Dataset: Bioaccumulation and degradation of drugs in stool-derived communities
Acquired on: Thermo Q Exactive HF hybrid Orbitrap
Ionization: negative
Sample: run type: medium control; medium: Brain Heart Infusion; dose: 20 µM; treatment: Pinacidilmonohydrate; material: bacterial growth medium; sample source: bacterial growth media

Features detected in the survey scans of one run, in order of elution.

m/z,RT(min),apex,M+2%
467.251,1.86,1.3e5,-
101.024,1.87,7.4e5,-
200.056,1.87,2.9e5,-
209.104,1.87,2.3e5,-
485.262,1.87,1.7e5,-
154.062,1.87,1.3e5,-
600.251,1.87,1.5e6,8
229.119,1.87,4.7e5,-
747.365,1.87,1.4e5,-
249.055,1.87,1.3e5,-
338.172,1.88,1.5e6,-
191.002,1.88,1.0e6,-
389.157,1.88,6.1e5,-
375.152,1.88,3.4e5,-
348.133,1.88,3.3e5,-
455.168,1.88,1.7e5,-
229.065,1.88,1.6e5,-
356.256,1.89,1.1e6,-
231.044,1.89,9.5e5,-
164.057,1.89,7.1e5,-
426.150,1.89,5.3e5,-
389.097,1.89,5.0e5,-
209.049,1.89,4.8e5,-
519.210,1.89,3.8e5,-
82.953,1.89,3.7e5,-
551.215,1.89,3.6e5,-
338.100,1.89,2.0e5,-
376.224,1.89,1.5e5,-
173.002,1.89,1.3e5,-
152.057,1.90,1.5e6,-
213.088,1.90,9.5e5,-
124.062,1.90,8.4e5,-
588.269,1.90,5.2e5,-
84.950,1.90,1.6e5,-
514.198,1.90,1.5e5,-
370.198,1.90,1.3e5,-
336.120,1.90,1.2e6,-
361.162,1.90,8.4e5,-
518.226,1.90,5.2e5,-
327.029,1.90,3.5e5,-
441.199,1.90,3.5e5,-
566.284,1.90,2.5e5,-
477.197,1.90,2.3e5,-
265.066,1.90,1.9e5,-
459.156,1.90,1.5e5,-
135.970,1.90,1.5e5,-
271.111,1.90,1.5e5,-
427.137,1.91,6.4e5,-
271.145,1.91,3.7e5,-
175.024,1.91,3.6e5,-
584.367,1.91,2.4e5,-
113.806,1.91,1.8e5,-
402.152,1.91,1.6e5,-
479.062,1.91,1.6e5,-
396.117,1.91,1.6e5,-
331.023,1.91,1.5e5,-
373.103,1.91,1.3e5,-
285.084,1.92,2.9e5,-
296.957,1.92,2.8e5,-
113.803,1.92,2.6e5,-
325.081,1.92,2.0e5,-
228.069,1.92,1.4e5,-
226.145,1.92,1.4e5,-
201.034,1.92,1.5e6,-
265.019,1.92,1.0e6,-
116.071,1.92,9.8e5,-
152.023,1.92,7.3e5,-
472.194,1.92,6.7e5,-
429.145,1.92,6.1e5,-
353.068,1.92,4.8e5,-
132.056,1.92,4.1e5,-
211.028,1.92,4.0e5,-
303.060,1.92,3.6e5,-
311.065,1.92,3.3e5,-
505.268,1.92,2.7e5,-
108.019,1.92,2.6e5,-
552.199,1.92,2.1e5,-
385.148,1.92,1.9e5,-
273.109,1.92,1.5e5,-
313.062,1.92,1.5e5,-
632.296,1.92,1.3e5,-
385.125,1.92,1.3e5,-
152.986,1.93,1.1e6,-
263.081,1.93,1.0e6,36
228.101,1.93,6.5e5,-
172.097,1.93,6.3e5,-
157.036,1.93,6.2e5,-
200.092,1.93,5.4e5,-
466.148,1.93,4.7e5,-
425.205,1.93,3.0e5,-
404.183,1.93,2.4e5,-
363.168,1.93,2.3e5,-
204.070,1.93,1.8e5,-
303.120,1.93,1.7e5,-
416.204,1.93,1.5e5,-
194.012,1.93,1.5e5,-
248.079,1.93,1.4e5,-
61.987,1.94,5.9e5,-
429.200,1.94,3.4e5,-
167.001,1.94,2.3e5,-
295.091,1.94,2.0e5,-
521.226,1.94,1.7e5,-
430.183,1.94,1.5e5,-
351.093,1.94,1.4e5,-
201.088,1.95,1.4e6,-
188.092,1.95,6.8e5,-
293.115,1.95,4.9e5,-
629.237,1.95,4.3e5,-
373.034,1.95,3.8e5,-
390.240,1.95,2.8e5,-
494.178,1.95,2.6e5,-
131.034,1.95,2.5e5,-
124.040,1.95,2.5e5,-
315.081,1.95,2.5e5,-
572.272,1.95,2.1e5,-
227.044,1.95,7.0e5,-
386.157,1.95,3.2e5,-
350.091,1.95,1.4e5,-
426.236,1.95,1.4e5,-
252.948,1.96,2.6e5,-
570.352,1.96,2.6e5,-
173.071,1.96,2.5e5,-
323.092,1.96,1.7e5,-
602.321,1.96,1.5e5,-
61.987,1.97,5.6e5,-
154.980,1.97,5.4e5,-
290.071,1.97,3.9e5,-
174.040,1.97,3.8e5,-
185.056,1.97,2.0e5,-
381.152,1.97,1.8e5,-
181.098,1.97,1.8e5,-
275.058,1.97,1.8e5,-
257.089,1.97,1.4e5,-
255.072,1.97,1.2e6,-
119.034,1.97,8.1e5,-
202.072,1.97,5.5e5,-
311.140,1.97,3.3e5,-
271.130,1.97,1.8e5,-
216.036,1.97,1.5e5,-
182.068,1.97,1.3e5,-
158.045,1.98,1.2e6,-
225.061,1.98,1.1e6,-
313.114,1.98,9.0e5,-
338.110,1.98,8.9e5,-
283.120,1.98,3.1e5,-
477.247,1.98,2.8e5,-
114.055,1.98,2.8e5,-
296.100,1.98,1.9e5,-
181.017,1.98,1.6e5,-
123.056,1.98,1.5e5,-
269.088,1.98,1.4e5,-
241.083,1.99,1.2e6,-
94.980,1.99,1.1e6,-
456.233,1.99,5.4e5,-
285.113,1.99,4.5e5,-
219.077,1.99,4.1e5,-
363.129,1.99,3.4e5,-
213.034,1.99,3.2e5,-
439.293,1.99,2.8e5,-
522.304,1.99,2.6e5,-
198.077,1.99,2.6e5,-
378.217,1.99,2.3e5,-
275.071,1.99,2.2e5,-
325.152,1.99,2.1e5,-
393.098,1.99,2.0e5,-
62.284,1.99,1.9e5,-
157.014,1.99,1.9e5,-
187.018,1.99,1.8e5,-
62.283,1.99,1.7e5,-
405.236,1.99,1.7e5,-
287.110,1.99,1.7e5,-
554.272,1.99,1.3e5,-
184.072,1.99,8.1e5,-
101.024,1.99,6.8e5,-
368.194,1.99,4.3e5,-
71.013,1.99,3.5e5,-
414.200,1.99,2.9e5,-
250.133,1.99,2.5e5,-
404.171,1.99,2.2e5,-
275.045,1.99,2.1e5,-
431.192,1.99,1.8e5,-
149.045,1.99,1.6e5,-
98.035,1.99,1.6e5,-
169.098,1.99,1.6e5,-
271.145,1.99,1.3e5,-
312.132,1.99,1.3e5,-
590.251,1.99,1.3e5,-
217.030,2.00,7.1e5,-
367.105,2.00,4.9e5,-
298.130,2.00,4.6e5,-
493.315,2.00,3.2e5,-
530.239,2.00,2.2e5,-
366.109,2.00,1.4e5,-
242.052,2.01,4.8e5,-
299.034,2.01,2.9e5,-
198.088,2.01,2.5e5,-
143.034,2.01,2.3e5,-
248.023,2.01,2.2e5,-
411.108,2.01,2.2e5,-
388.209,2.01,2.1e5,-
